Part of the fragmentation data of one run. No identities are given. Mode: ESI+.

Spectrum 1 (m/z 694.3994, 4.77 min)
major (> 50 %): [694.3976]
moderate (15–50 %): [579.5315]
minor (≤ 15 %): [74.0982	621.3127	407.2576	677.5195	565.2487	509.1820	184.0753	692.1661]

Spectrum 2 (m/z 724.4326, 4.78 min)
major (> 50 %): [724.4265	623.3170]
moderate (15–50 %): [622.3130]
minor (≤ 15 %): [102.1288	683.2270	621.3097	103.1320	511.1914	567.2527	510.1949	566.2509	104.0727	103.0869	509.1910]

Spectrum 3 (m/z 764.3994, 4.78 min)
major (> 50 %): [621.3091]
moderate (15–50 %): [565.2441]
minor (≤ 15 %): [509.1847	663.3181	143.1543	704.3021	306.2798	579.5304	144.1580	335.1754	144.1093	102.0927	453.1226	279.1161]

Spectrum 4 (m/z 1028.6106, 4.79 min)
major (> 50 %): [621.3078]
moderate (15–50 %): [638.3354]
minor (≤ 15 %): [1028.6019	565.2442	509.1825	391.2812	335.1764]

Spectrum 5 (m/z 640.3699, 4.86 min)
major (> 50 %): [623.3147]
moderate (15–50 %): [567.2528	511.1909]
minor (≤ 15 %): [510.1884	566.2495	622.3107	455.1277	454.1241	336.1801	337.1835	280.1176	509.1825	335.1774	223.0518]

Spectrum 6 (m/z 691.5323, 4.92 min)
major (> 50 %): [413.2650]
moderate (15–50 %): [691.5336	301.1409]
minor (≤ 15 %): [184.0728]

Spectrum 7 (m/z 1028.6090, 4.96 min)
major (> 50 %): [621.3101]
moderate (15–50 %): [638.3344	1028.6053	391.2849]
minor (≤ 15 %): [565.2490	149.0228	509.1809	279.1593]

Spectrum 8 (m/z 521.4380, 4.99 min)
major (> 50 %): [521.4304	417.1582]
moderate (15–50 %): [59.0633]
minor (≤ 15 %): [361.0945	147.0204	305.0275	165.0292	102.1293	229.0014	88.1105	147.1158	504.2909	503.4291	184.0766]

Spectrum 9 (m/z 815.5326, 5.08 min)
major (> 50 %): [815.5255]
moderate (15–50 %): [686.3748	219.1746]
minor (≤ 15 %): [413.2663	658.3846	798.5012	184.0710	163.1113	630.3297	630.3021	496.2619	797.6298	602.3251	697.5339]

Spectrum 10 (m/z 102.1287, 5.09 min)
major (> 50 %): [60.0470	102.1269]
moderate (15–50 %): [60.0830]
minor (≤ 15 %): [58.0681	84.0803	61.0662	74.0998	57.0739	53.0064]

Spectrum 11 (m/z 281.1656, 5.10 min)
major (> 50 %): [151.0278	150.0260	149.0227]
moderate (15–50 %): [281.1633	207.0925]
minor (≤ 15 %): [206.0892	123.0350	205.0865	121.0283	122.0330	93.0343	239.1542	206.1078]

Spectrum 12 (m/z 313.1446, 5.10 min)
major (> 50 %): [149.0225	91.0553]
moderate (15–50 %): [313.1444	205.0855]
minor (≤ 15 %): [239.0739	212.1293	269.0353	59.0631	110.0638	147.1147	296.2085	123.0787	144.9877	88.1096]

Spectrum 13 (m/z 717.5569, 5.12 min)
major (> 50 %): [717.5519]
moderate (15–50 %): [184.0723	616.1744]
minor (≤ 15 %): [283.2791	282.2806	699.5747	615.1754	383.2439	467.3702	699.5023	682.5349	97.0755	617.1646]

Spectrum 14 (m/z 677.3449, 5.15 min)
major (> 50 %): [617.1782	184.0728]
moderate (15–50 %): [185.0760]
minor (≤ 15 %): [186.0775	616.1777	558.1667	659.5377	579.5277]

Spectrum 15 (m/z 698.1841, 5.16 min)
major (> 50 %): [639.4523	638.1575	515.4568]
moderate (15–50 %): [698.1764	514.4561	638.4485]
minor (≤ 15 %): [594.1688	656.1651	521.1371	657.3053	696.3065	653.4637]

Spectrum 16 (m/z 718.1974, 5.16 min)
major (> 50 %): [616.1749]
moderate (15–50 %): [718.2003]
minor (≤ 15 %): [184.0725	617.1710	557.1591	614.1911]

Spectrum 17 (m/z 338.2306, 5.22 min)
major (> 50 %): [59.0631]
moderate (15–50 %): [60.0835	60.0664]
minor (≤ 15 %): [303.3031	280.1094	205.0831	321.3083	279.1578	149.0241	280.0997	279.0439	279.0935	142.1169	85.0997]

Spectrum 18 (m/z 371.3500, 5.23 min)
major (> 50 %): [268.9776	59.0637]
moderate (15–50 %): [129.0552	259.1939	111.0458	241.1844	166.9483	88.1151	318.2494]
minor (≤ 15 %): [355.1071	354.3460	147.0668	248.2540	101.0583]

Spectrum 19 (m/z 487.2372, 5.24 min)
major (> 50 %): [417.1583	487.2378]
minor (≤ 15 %): [147.0192	445.3666	361.0956	165.0288	97.0757	301.1394	228.9991	165.0884	305.0290	445.3929	210.9899	159.0198]

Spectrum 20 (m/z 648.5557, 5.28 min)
major (> 50 %): [391.2836	373.2706	355.2617	648.5519]
minor (≤ 15 %): [337.2506	631.5357	613.5279	159.1147	199.1538	173.1345	343.2592	613.5134	319.2502	372.0847]

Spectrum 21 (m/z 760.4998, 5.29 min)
major (> 50 %): [702.5584]
moderate (15–50 %): [184.0724]
minor (≤ 15 %): [701.5557	185.0759	743.5437	723.5381]

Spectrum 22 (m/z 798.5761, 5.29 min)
major (> 50 %): [391.2825]
minor (≤ 15 %): [149.0227	780.5471	184.0734	279.1570	167.0329	261.1470	408.3208	740.4995	723.5388	113.1326	739.4384	408.3018	390.0403]

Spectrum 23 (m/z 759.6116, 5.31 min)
major (> 50 %): [701.5588]
moderate (15–50 %): [759.6060	184.0728]
minor (≤ 15 %): [683.5467]

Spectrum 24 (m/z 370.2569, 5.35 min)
major (> 50 %): [370.2553]
moderate (15–50 %): [361.2542	162.9461	262.2534]
minor (≤ 15 %): [353.3367	361.7518	222.0271	353.3589	88.1132	269.1289	118.9208	243.1316	252.1477	160.1141]

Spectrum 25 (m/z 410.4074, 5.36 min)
major (> 50 %): [410.4071	393.2918	150.0252]
moderate (15–50 %): [149.0249	59.0631]
minor (≤ 15 %): [151.0313	132.1346	281.1701	352.3688	262.1475	392.4028	151.0222	393.3646	280.1628]

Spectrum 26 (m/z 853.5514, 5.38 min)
major (> 50 %): [576.5053	853.5420]
moderate (15–50 %): [575.5002	836.5276]
minor (≤ 15 %): [835.5991	822.5039	184.0713	765.4247	794.4775	836.5909	835.5203	797.4532	850.7836	823.4919]

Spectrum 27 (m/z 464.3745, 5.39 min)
major (> 50 %): [464.3691	447.3503	74.0978]
moderate (15–50 %): [431.0807	429.0935]
minor (≤ 15 %): [429.3687	343.0031	339.3412	338.3452	447.1184	149.0239	447.4071	339.0063	186.1583]

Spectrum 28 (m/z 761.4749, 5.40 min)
major (> 50 %): [761.4803]
moderate (15–50 %): [219.1738	688.3931	744.4588	632.3252]
minor (≤ 15 %): [703.5657	184.0749	550.4952	620.4704	576.2607	520.2121	744.4998	616.1757	723.5447]

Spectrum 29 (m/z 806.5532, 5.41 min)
major (> 50 %): [806.5559]
minor (≤ 15 %): [661.4643	184.0727	724.5435	537.3417	621.4352	650.4374	185.0765	606.4118	550.3513	665.4727	222.0876	341.1236]

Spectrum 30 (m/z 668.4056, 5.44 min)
major (> 50 %): [651.3737]
moderate (15–50 %): [595.3161]
minor (≤ 15 %): [668.4018	539.2570	159.0804	253.1203	215.1430	231.0818	623.3654	309.1835	251.1071	483.1929	175.0150	271.2139]

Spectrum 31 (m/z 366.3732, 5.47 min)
major (> 50 %): [88.1133]
moderate (15–50 %): [366.3718]
minor (≤ 15 %): [349.3497	279.0904	331.3431]

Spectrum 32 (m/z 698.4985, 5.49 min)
major (> 50 %): [698.4979	638.1572]
moderate (15–50 %): [653.4375]
minor (≤ 15 %): [656.1697	594.1686	521.1370	639.1615	119.0855	385.3011	519.3628	498.1367	579.1487	595.1722	638.2824]

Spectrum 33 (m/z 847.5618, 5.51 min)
major (> 50 %): [847.5541]
moderate (15–50 %): [830.5275	787.5209	770.5103]
minor (≤ 15 %): [552.3389	219.1720	774.4725	574.2416	606.2725	612.3660	718.4136	788.4997	787.5782	334.1754]

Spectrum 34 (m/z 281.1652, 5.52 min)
major (> 50 %): [151.0283	150.0262	149.0232]
moderate (15–50 %): [281.1664	207.0911]
minor (≤ 15 %): [206.0896	205.0883	121.0307	122.0331	123.0353	93.0322	203.0477	57.0734	84.0814]

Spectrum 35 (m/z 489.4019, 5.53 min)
major (> 50 %): [489.4005]
minor (≤ 15 %): [59.0634	364.3639	165.0895	429.3937	453.3301	431.3409	472.2773	429.3735	204.9939	317.0963	317.1093	273.1181	99.0985]

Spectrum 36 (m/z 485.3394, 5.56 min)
major (> 50 %): [485.3439]
moderate (15–50 %): [59.0626]
minor (≤ 15 %): [467.3477	467.4568	467.3705	88.1193]

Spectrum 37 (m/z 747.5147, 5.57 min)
major (> 50 %): [301.1409	747.5131	469.3622	689.5530]
minor (≤ 15 %): [184.0730	575.5006	301.0719	743.5907	300.1836]

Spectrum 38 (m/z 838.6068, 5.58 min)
major (> 50 %): [780.5509]
moderate (15–50 %): [838.6006]
minor (≤ 15 %): [184.0734	753.5145]

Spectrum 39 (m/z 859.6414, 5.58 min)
major (> 50 %): [413.2653]
moderate (15–50 %): [469.3621]
minor (≤ 15 %): [777.5165	799.4570	59.0625	711.5460	801.6404]

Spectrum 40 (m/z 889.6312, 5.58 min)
major (> 50 %): [889.6249	759.5672]
moderate (15–50 %): [871.6201]
minor (≤ 15 %): [682.5385	826.5280	519.3234	804.5677	829.4915	649.3784	806.5330	442.2978	501.3179]

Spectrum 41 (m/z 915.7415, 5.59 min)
major (> 50 %): [469.3625	915.7358]
minor (≤ 15 %): [785.5678	828.5703	452.3786	621.3189	911.6318	785.5900	752.5174	828.5416	638.5326	638.5071	429.3650	741.5454]

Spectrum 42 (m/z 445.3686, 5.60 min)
major (> 50 %): [445.3658]
moderate (15–50 %): [428.3788	185.1167]
minor (≤ 15 %): [186.1192	427.3521	139.0756	289.2869	417.3712	139.1115	307.2932	315.2482	316.2591	179.0685	307.3049]

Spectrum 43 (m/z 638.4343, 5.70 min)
major (> 50 %): [621.3063	638.4290]
moderate (15–50 %): [509.1849	88.1127]
minor (≤ 15 %): [565.2456	335.1775	453.1181	279.1140	223.0501	271.2056	453.1366	215.1437]

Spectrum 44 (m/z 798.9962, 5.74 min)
major (> 50 %): [391.2821	184.0732]
moderate (15–50 %): [756.5513	392.2947	149.0218]
minor (≤ 15 %): [740.5029	496.3574	672.4117	261.1473	614.5171	780.5650	740.5471	739.4913	363.1951]

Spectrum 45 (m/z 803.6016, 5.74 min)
major (> 50 %): [219.1740	220.1773	786.5306]
moderate (15–50 %): [221.1801]
minor (≤ 15 %): [744.4642	730.4659	620.4676	800.9902	203.1420	184.0732	204.1465	674.4077	785.5283	729.4701]

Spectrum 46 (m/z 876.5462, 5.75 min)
major (> 50 %): [876.5484]
minor (≤ 15 %): [817.4709	693.4828	778.5418	873.7645	671.4947]

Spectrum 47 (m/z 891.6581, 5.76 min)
major (> 50 %): [614.5208]
moderate (15–50 %): [833.5739	804.5491	874.5430	613.5149]
minor (≤ 15 %): [832.5766	184.0721	327.2921	328.2951	829.4902	779.5302]

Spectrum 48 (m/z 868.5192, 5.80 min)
major (> 50 %): [868.5249]
moderate (15–50 %): [781.5568]
minor (≤ 15 %): [809.4525	780.5568	685.4617	184.0732	810.5793	802.5341	852.5624]

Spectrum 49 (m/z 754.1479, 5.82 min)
major (> 50 %): [184.0727]
moderate (15–50 %): [726.5581	725.5507	704.5754	727.5646	703.5721]
minor (≤ 15 %): [705.5891	667.4789	668.4913	185.0749	705.5549	743.4507	666.4798	619.4744]

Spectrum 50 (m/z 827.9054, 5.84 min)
major (> 50 %): [645.4791	769.4763]
moderate (15–50 %): [806.5663	807.5680	184.0739	802.5414]
minor (≤ 15 %): [768.4625	809.5856	623.5052	146.9804	803.5533	808.5837	809.6165	825.9207]

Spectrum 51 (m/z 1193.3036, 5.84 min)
major (> 50 %): [828.5405	802.5291	726.5510	778.5392	725.5370	803.5386	725.5659]
moderate (15–50 %): [727.5557	852.5237	802.5738	779.5496	829.5419	830.5541	852.5568]

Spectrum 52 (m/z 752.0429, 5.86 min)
major (> 50 %): [725.5551]
moderate (15–50 %): [752.0412	666.4822	184.0733]
minor (≤ 15 %): [726.5631	704.5715	542.4883	719.4634	703.5727	595.4666	185.0773	573.4786	667.4832	705.5867]

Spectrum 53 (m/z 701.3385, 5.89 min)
major (> 50 %): [184.0726]
moderate (15–50 %): [684.4545]
minor (≤ 15 %): [684.4656	684.4951	227.1874	414.3252	222.9073	120.0860]

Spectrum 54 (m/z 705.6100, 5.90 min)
major (> 50 %): [184.0726	185.0757]
moderate (15–50 %): [186.0773]
minor (≤ 15 %): [687.5654	703.3250	124.9998	86.0968]

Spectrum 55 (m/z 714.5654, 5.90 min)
major (> 50 %): [703.5696]
moderate (15–50 %): [184.0727	573.4846	666.4820	542.4880]
minor (≤ 15 %): [704.5771	543.4928	667.4790	124.9986	520.4897	685.5165]

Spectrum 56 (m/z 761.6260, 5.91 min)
major (> 50 %): [703.5746]
moderate (15–50 %): [184.0731]

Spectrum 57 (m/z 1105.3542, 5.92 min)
major (> 50 %): [703.5753	725.5577]
moderate (15–50 %): [1105.3391	782.5671	704.5791	804.5518]
minor (≤ 15 %): [1105.3704	184.0723	726.5558	666.4750	805.5346	542.4977	727.5760	804.5960]

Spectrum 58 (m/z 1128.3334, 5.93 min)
major (> 50 %): [725.5535	1128.3403]
minor (≤ 15 %): [726.5566	666.4835	828.5703	804.5358	828.5423	806.5727	725.6086	745.5762	703.5614	829.5629	805.5506	768.5347]

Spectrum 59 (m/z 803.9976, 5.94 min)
major (> 50 %): [745.4772	621.4843]
moderate (15–50 %): [184.0730	745.5553	783.5712	782.5672]
minor (≤ 15 %): [599.5024	784.5753	146.9814	801.9835	746.5595	465.2369	779.5406	185.0762]

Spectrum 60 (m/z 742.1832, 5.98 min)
major (> 50 %): [184.0723]
moderate (15–50 %): [706.5375	601.5076	601.5284	185.0732	704.5909	728.5016	727.5490]
minor (≤ 15 %): [186.0818	667.4746	549.5347	728.5360	719.4362	638.1727]

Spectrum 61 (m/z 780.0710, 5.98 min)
major (> 50 %): [184.0733]
moderate (15–50 %): [721.4660	596.4717	720.4676	597.4769	778.5431	756.5521]
minor (≤ 15 %): [595.4669	778.0513	146.9830]

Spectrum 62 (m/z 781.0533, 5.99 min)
major (> 50 %): [184.0730	778.5416	756.5530	779.5424]
moderate (15–50 %): [757.5552	781.0523]
minor (≤ 15 %): [721.4742	597.4722	719.4612	596.4692	595.4702	722.4819	621.4866	758.5670]

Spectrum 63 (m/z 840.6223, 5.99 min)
major (> 50 %): [782.5692]
moderate (15–50 %): [840.6105]
minor (≤ 15 %): [184.0735	781.4711	657.4837]

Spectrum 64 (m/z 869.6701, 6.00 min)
major (> 50 %): [782.5753]
minor (≤ 15 %): [184.0739	811.6061	768.5612	856.5870	809.5732	806.5590	287.2383	543.3287	565.2958	756.5620	542.3257	341.3082	809.4835]

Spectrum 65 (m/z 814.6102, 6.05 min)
major (> 50 %): [756.5534]
moderate (15–50 %): [184.0728]
minor (≤ 15 %): [673.5159	754.5406	603.5281]

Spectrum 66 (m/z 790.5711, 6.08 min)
major (> 50 %): [732.5544]
moderate (15–50 %): [369.3517	184.0732]
minor (≤ 15 %): [404.3865	649.5097	752.5746	751.5896	386.3856]

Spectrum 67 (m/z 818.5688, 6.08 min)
major (> 50 %): [818.5707	807.5722]
moderate (15–50 %): [806.5684	808.5772	184.0730]
minor (≤ 15 %): [770.4835	646.4868	769.4784	645.4871	771.4887	809.5820	647.4886	551.3312	550.3231]

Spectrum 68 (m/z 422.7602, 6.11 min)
major (> 50 %): [367.1945]
moderate (15–50 %): [422.7617]
minor (≤ 15 %): [295.1923	419.2406	368.1978	366.0269	86.0984	163.0165	368.2186	125.0002	231.0658	181.0220	387.3370	191.0387]

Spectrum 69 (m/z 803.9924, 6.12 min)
major (> 50 %): [184.0735	782.5624	783.5884	783.5558]
moderate (15–50 %): [784.5786]
minor (≤ 15 %): [786.5578	219.1793	185.0775	220.1823	745.4883	801.0613	219.1694	621.4800	663.5287]

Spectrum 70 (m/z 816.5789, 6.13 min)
major (> 50 %): [816.5909	807.5742	808.5780]
moderate (15–50 %): [806.5695	184.0736	809.5790]
minor (≤ 15 %): [185.0759	810.5848	186.0786]

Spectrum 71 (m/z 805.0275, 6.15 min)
major (> 50 %): [184.0724]
minor (≤ 15 %): [621.4818	782.5532	782.5801	746.4723	185.0721	784.6036	785.5587	745.4605	622.4630	783.5543	745.4877	717.5976	787.5958]

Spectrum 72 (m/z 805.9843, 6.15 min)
major (> 50 %): [184.0727]
moderate (15–50 %): [803.9966]
minor (≤ 15 %): [124.9999	496.3391	184.9619	86.0978	550.3264	623.5020	185.1679	478.3291	184.8559	166.0627	568.3409]

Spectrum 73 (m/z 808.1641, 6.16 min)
major (> 50 %): [184.0732]
moderate (15–50 %): [185.0759]
minor (≤ 15 %): [186.0778	805.9972	125.0002	86.0978	804.9981	497.3425]

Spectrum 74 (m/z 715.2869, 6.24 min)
major (> 50 %): [574.4888]
moderate (15–50 %): [184.0731]
minor (≤ 15 %): [185.0782]

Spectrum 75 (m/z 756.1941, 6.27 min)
major (> 50 %): [184.0721]
minor (≤ 15 %): [185.0748	563.5565	125.0012]

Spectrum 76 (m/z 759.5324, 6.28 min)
major (> 50 %): [184.0728]
moderate (15–50 %): [185.0747	757.1528]
minor (≤ 15 %): [125.0000	184.8573	497.3438	184.9636	86.0976	496.3402	576.5063	503.3323	166.0628]

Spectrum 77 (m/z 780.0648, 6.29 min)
major (> 50 %): [721.4758	759.5721	597.4835	758.5639]
moderate (15–50 %): [760.5736	184.0728	575.5037]
minor (≤ 15 %): [146.9810]

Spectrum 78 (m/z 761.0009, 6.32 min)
major (> 50 %): [184.0727]
moderate (15–50 %): [185.0758	186.0774]
minor (≤ 15 %): [758.1475	124.9997	86.0977	498.3451	497.3426]

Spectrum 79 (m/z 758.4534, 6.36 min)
major (> 50 %): [184.0726]
moderate (15–50 %): [756.1523]
minor (≤ 15 %): [124.9999	496.3401	184.9611	184.8568	185.1675	86.0977	502.3289	575.5034	185.0656	478.3296]

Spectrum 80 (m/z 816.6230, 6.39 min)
major (> 50 %): [758.5692]
minor (≤ 15 %): [184.0730	808.5845	784.5885	806.5714	809.5864]

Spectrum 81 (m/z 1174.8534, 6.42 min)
major (> 50 %): [784.5789	806.5645	1174.8492]
moderate (15–50 %): [785.5896	807.5706	758.5665	780.5492]
minor (≤ 15 %): [759.5787	781.5457	184.0725	808.5818	746.5653	747.5650	781.5864]

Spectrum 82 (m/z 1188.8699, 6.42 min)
major (> 50 %): [784.5791	785.5872	808.5780]
moderate (15–50 %): [807.5648	806.5650	809.5814	786.5873]
minor (≤ 15 %): [184.0722	834.5901	810.5849	780.5341	787.5710	758.5576	830.5605]

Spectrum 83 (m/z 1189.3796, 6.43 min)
major (> 50 %): [784.5813	785.5845	808.5759]
moderate (15–50 %): [809.5851	786.5923	807.5706	806.5634]
minor (≤ 15 %): [810.5935	184.0721	787.5928	834.5732	759.5583	812.5582	835.6248]

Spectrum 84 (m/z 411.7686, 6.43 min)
major (> 50 %): [345.2100	319.1942	411.7727]
minor (≤ 15 %): [321.2125	346.2095	321.2292	295.1899	166.0618	163.0129	123.1140	319.2285	254.1078	125.0004	320.2165]

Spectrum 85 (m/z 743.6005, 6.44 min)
major (> 50 %): [743.5978]
moderate (15–50 %): [602.5102	184.0722]
minor (≤ 15 %): [600.5075	601.5067	314.2773	315.2755	725.5865	600.4810	313.2762	316.2830	599.4928	203.1738]

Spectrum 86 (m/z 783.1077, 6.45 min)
major (> 50 %): [184.0730]
minor (≤ 15 %): [185.0761	780.5576	781.5533	758.5645	759.5742	125.0001	781.0729]

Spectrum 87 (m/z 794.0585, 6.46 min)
major (> 50 %): [785.5878	784.5838	786.5889]
moderate (15–50 %): [184.0727]
minor (≤ 15 %): [185.0765	780.5518	794.0616	625.5161	781.5446	735.4943	787.5912	611.5018	653.5466	186.0781]

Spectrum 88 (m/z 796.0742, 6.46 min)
major (> 50 %): [184.0732	784.5833	785.5878]
moderate (15–50 %): [796.0811]
minor (≤ 15 %): [747.4973	748.4944	623.5001	624.5069	794.0375	786.5916	125.0009	185.0771	510.3463	146.9812]

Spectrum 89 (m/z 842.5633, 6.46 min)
major (> 50 %): [784.5852]
minor (≤ 15 %): [184.0734	783.4893	659.4962]

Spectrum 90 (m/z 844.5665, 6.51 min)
major (> 50 %): [786.5881]
minor (≤ 15 %): [785.5826	184.0723	185.0763]

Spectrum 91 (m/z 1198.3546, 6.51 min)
major (> 50 %): [1198.3518	806.5634]
moderate (15–50 %): [784.5878	808.5848	792.5931]
minor (≤ 15 %): [785.5826	807.5805	793.5905	830.5565	786.6028	747.4854	794.5825	768.6035	793.6208]

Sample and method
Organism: Mus musculus
This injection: treatment: high-fat diet plus streptozotocin; material: plasma; time: 16 weeks of age; strain: C57BL/6
Title: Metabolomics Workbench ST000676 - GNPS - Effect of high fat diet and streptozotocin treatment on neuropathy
